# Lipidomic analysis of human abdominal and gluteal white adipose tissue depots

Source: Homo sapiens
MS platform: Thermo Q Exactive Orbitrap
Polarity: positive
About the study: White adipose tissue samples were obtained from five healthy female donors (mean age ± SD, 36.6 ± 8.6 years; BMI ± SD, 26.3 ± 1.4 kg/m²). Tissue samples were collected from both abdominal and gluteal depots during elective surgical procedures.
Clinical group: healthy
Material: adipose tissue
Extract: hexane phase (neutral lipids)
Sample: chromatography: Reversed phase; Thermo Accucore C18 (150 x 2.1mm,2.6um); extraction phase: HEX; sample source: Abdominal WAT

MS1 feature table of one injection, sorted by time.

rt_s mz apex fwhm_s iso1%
1817 257.137 8.5e4 74 -
1817 522.386 8.5e4 53 -
1819 565.820 8.7e4 90 -
1822 344.866 2.0e5 431 -
1822 644.495 1.5e5 390 -
1822 627.541 8.8e4 37 -
1825 478.845 4.7e5 401 -
1825 289.274 1.4e5 401 -
1825 335.257 9.8e4 53 -
1827 497.832 8.2e4 64 -
1830 441.299 6.9e5 417 -
1830 659.289 1.6e5 333 -
1830 552.412 1.1e5 85 -
1830 478.179 9.0e4 162 -
1830 604.539 8.5e4 50 -
1830 792.674 7.3e4 21 -
1833 493.351 1.6e5 425 -
1833 628.500 1.3e5 401 -
1833 557.446 7.9e4 29 -
1835 469.330 2.5e5 409 -
1835 552.198 1.2e5 401 -
1835 269.175 8.9e4 148 -
1835 303.158 8.0e4 29 -
1838 736.610 1.0e5 98 -
1838 830.809 9.1e4 50 -
1838 325.238 8.0e4 64 -
1841 299.222 8.9e4 156 -
1843 410.857 5.9e5 404 -
1843 432.333 1.0e5 401 -
1846 557.865 8.4e4 19 -
1846 541.452 8.3e4 93 -
1846 896.721 7.4e4 34 -
1849 488.957 1.4e5 271 -
1851 352.984 8.8e4 50 -
1854 276.879 8.5e4 61 -
1857 538.801 1.5e5 333 -
1859 425.135 9.6e4 213 -
1859 337.216 7.6e4 21 -
1859 834.757 7.6e4 24 -
1865 363.172 9.5e4 119 -
1865 767.660 9.0e4 27 -
1865 615.487 8.8e4 42 -
1865 299.147 8.5e4 21 -
1865 931.853 8.4e4 13 -
1865 855.830 7.7e4 24 -
1870 548.830 2.8e5 293 -
1870 916.797 1.2e5 401 -
1870 686.440 1.2e5 266 -
1870 619.353 1.1e5 335 -
1870 572.489 8.9e4 27 -
1870 470.334 8.8e4 16 -
1870 935.807 8.2e4 50 -
1872 546.833 4.3e5 309 -
1872 587.548 1.1e5 258 -
1872 1032.774 9.3e4 48 -
1872 260.949 8.7e4 42 -
1872 627.541 8.5e4 21 -
1872 836.734 7.9e4 24 -
1875 674.776 1.1e5 285 -
1875 448.351 9.7e4 109 -
1875 693.839 9.2e4 24 -
1875 437.347 8.2e4 27 -
1875 531.409 7.5e4 24 -
1878 429.262 1.9e5 433 -
1878 870.758 8.0e4 58 -
1880 631.810 1.2e5 317 -
1880 446.349 9.3e4 21 -
1880 518.370 7.5e4 11 -
1883 363.311 1.0e5 309 -
1883 808.751 8.5e4 13 -
1886 442.302 2.1e5 415 -
1886 820.780 1.4e5 170 -
1886 325.201 1.0e5 314 -
1888 439.873 1.2e5 327 -
1888 556.944 1.1e5 138 -
1888 610.917 8.5e4 19 -
1888 932.794 6.8e4 21 -
1891 457.275 8.7e4 27 -
1894 371.102 7.9e4 64 -
1896 261.077 1.6e5 382 -
1899 425.216 3.5e5 450 -
1899 470.334 8.7e4 56 -
1902 255.232 2.3e5 545 -
1902 348.991 2.3e5 325 -
1902 394.303 2.3e5 415 -
1902 558.511 1.0e5 399 -
1904 614.820 3.8e5 268 -
1904 267.159 1.1e5 301 -
1904 475.311 1.0e5 194 -
1904 570.438 8.9e4 180 -
1904 518.885 7.9e4 35 -
1904 342.228 7.5e4 32 -
1907 550.219 8.3e4 21 -
1907 420.333 8.2e4 27 -
1910 521.383 2.6e5 479 -
1912 284.911 2.4e5 463 -
1912 792.673 9.6e4 96 -
1912 726.625 8.7e4 35 -
1915 616.817 2.5e5 279 -
1915 684.805 2.0e5 234 -
1918 271.116 8.0e4 19 -
1920 808.749 9.3e4 40 -
1920 522.386 8.3e4 111 -
1920 335.257 7.6e4 35 -
1923 702.538 1.1e5 196 -
1923 553.461 1.1e5 277 -
1923 293.174 1.1e5 362 -
1926 352.898 1.2e6 325 -
1926 422.883 5.5e5 282 -
1926 752.792 1.8e5 212 -
1926 740.766 1.1e5 215 -
1926 523.473 1.0e5 64 -
1926 459.303 9.8e4 74 -
1926 615.487 9.0e4 37 -
1926 623.305 7.7e4 27 -
1928 286.908 8.3e4 37 -
1928 352.247 7.9e4 19 -
1931 455.314 1.5e5 407 -
1931 954.757 1.1e5 127 -
1931 648.464 9.3e4 24 -
1931 416.355 8.1e4 21 -
1931 276.879 7.6e4 13 -
1934 569.435 1.9e5 260 -
1934 381.226 1.0e5 282 -
1934 572.489 8.4e4 40 -
1936 420.886 1.7e6 285 -
1936 750.795 2.4e5 231 -
1936 818.782 1.9e5 215 -
1936 342.228 9.1e4 16 -
1939 393.300 8.5e5 319 -
1939 336.129 3.5e5 325 -
1939 682.807 3.1e5 258 -
1939 349.061 2.7e5 327 -
1939 685.437 2.6e5 415 -
1939 888.766 1.9e5 268 -
1939 391.108 1.9e5 415 -
1939 709.826 1.8e5 260 -
1939 886.768 1.3e5 188 -
1939 454.294 1.1e5 290 -
1939 328.358 1.1e5 401 -
1939 497.425 1.0e5 338 -
1939 450.897 1.0e5 204 -
1939 453.399 8.7e4 53 -
1941 412.854 4.0e5 412 -
1941 437.876 3.6e5 463 -
1941 505.864 3.1e5 319 -
1941 385.155 1.8e5 325 -
1941 269.248 1.5e5 524 -
1941 923.743 1.1e5 29 -
1941 335.221 1.0e5 346 -
1941 420.969 9.5e4 154 -
1941 740.640 9.0e4 93 -
1941 518.885 8.4e4 32 -
1941 352.985 8.1e4 45 -
1941 1022.745 8.1e4 29 -
1941 478.179 7.8e4 27 -
1941 956.755 7.6e4 32 -
1944 429.241 6.7e5 295 29
1944 284.994 1.5e5 327 -
1944 385.236 1.5e5 401 -
1944 337.236 1.2e5 314 -
1944 489.877 9.9e4 130 -
1947 351.253 9.5e4 61 -
1949 354.895 3.8e5 319 -
1949 573.852 2.9e5 271 -
1949 641.839 2.3e5 268 -
1952 335.126 1.7e6 420 -
1952 488.874 1.4e6 239 -
1952 350.988 2.1e5 319 -
1952 777.814 1.5e5 196 -
1952 343.132 1.3e5 27 -
1952 425.135 1.2e5 56 -
1952 845.801 1.2e5 175 -
1955 304.300 1.6e6 588 24
1955 326.379 1.4e6 587 24
1955 556.861 1.3e6 218 8
1955 624.849 1.2e6 180 -
1955 447.905 1.1e6 27 -
1955 692.836 1.0e6 122 -
1955 515.893 9.0e5 19 -
1955 583.881 8.4e5 16 -
1955 760.824 8.3e5 69 -
1955 423.200 7.0e5 274 27
1955 379.917 6.9e5 40 -
1955 651.868 6.7e5 13 -
1955 828.811 6.2e5 13 -
1955 259.133 5.7e5 149 -
1955 896.800 5.7e5 11 -
1955 719.856 5.6e5 13 -
1955 787.842 4.9e5 13 -
1955 299.111 4.9e5 327 -
1955 964.786 4.4e5 11 -
1955 490.871 4.4e5 249 -
1955 855.830 4.2e5 13 -
1955 365.106 3.8e5 13 -
1955 626.846 3.5e5 164 -
1955 332.332 3.5e5 535 -
1955 694.834 3.2e5 112 -
1955 311.930 3.1e5 98 -
1955 1032.773 3.0e5 11 -
